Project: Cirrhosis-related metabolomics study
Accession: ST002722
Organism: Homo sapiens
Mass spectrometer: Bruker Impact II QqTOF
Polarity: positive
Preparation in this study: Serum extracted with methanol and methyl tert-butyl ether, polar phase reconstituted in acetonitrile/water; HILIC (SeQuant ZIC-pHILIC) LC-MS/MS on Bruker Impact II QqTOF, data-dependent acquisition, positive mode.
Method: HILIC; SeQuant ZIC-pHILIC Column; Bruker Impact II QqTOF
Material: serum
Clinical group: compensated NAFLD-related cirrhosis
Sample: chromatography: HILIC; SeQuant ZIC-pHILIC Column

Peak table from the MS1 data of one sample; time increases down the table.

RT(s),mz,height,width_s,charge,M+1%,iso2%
1516,163.024,8.0e2,7,-,-,-
1517,217.045,6.6e2,3,-,-,-
1518,82.030,9.0e2,14,-,-,-
1518,104.997,7.0e2,15,-,-,-
1521,140.074,4.7e2,2,-,-,-
1522,159.002,5.9e2,3,-,-,-
1522,128.076,5.0e2,6,-,-,-
1523,143.060,6.3e2,9,-,-,-
1523,172.995,4.9e2,1,-,-,-
1523,163.024,7.6e2,10,-,-,-
1523,125.076,4.6e2,6,-,-,-
1525,217.044,6.8e2,9,-,-,-
1526,175.033,5.7e2,8,-,-,-
1526,159.003,4.7e2,7,-,-,-
1527,329.217,6.4e2,11,-,-,-
1528,177.013,7.3e2,3,-,-,-
1528,173.990,5.8e2,3,-,-,-
1534,175.033,5.7e2,9,-,-,-
1535,329.218,7.3e2,4,-,-,-
1537,217.044,8.9e2,25,-,-,-
1539,81.035,9.3e2,29,-,-,-
1539,163.024,8.6e2,9,-,-,-
1539,125.076,6.3e2,7,-,-,-
1540,104.997,7.5e2,23,-,-,-
1540,172.995,4.6e2,5,-,-,-
1540,305.973,4.7e2,5,-,-,-
1542,159.001,5.2e2,3,-,-,-
1544,175.034,5.6e2,21,-,-,-
1545,143.059,7.7e2,16,-,-,-
1545,157.023,8.3e2,22,-,-,-
1549,125.076,6.6e2,4,-,-,-
1550,177.014,5.3e2,4,-,-,-
1555,81.035,8.8e2,12,-,-,-
1555,73.068,6.0e2,2,-,-,-
1556,315.236,7.5e2,3,-,-,-
1557,173.991,5.1e2,5,-,-,-
1558,159.002,7.3e2,8,-,-,-
1558,125.075,4.9e2,3,-,-,-
1559,217.044,5.8e2,2,-,-,-
1559,203.082,5.8e2,2,-,-,-
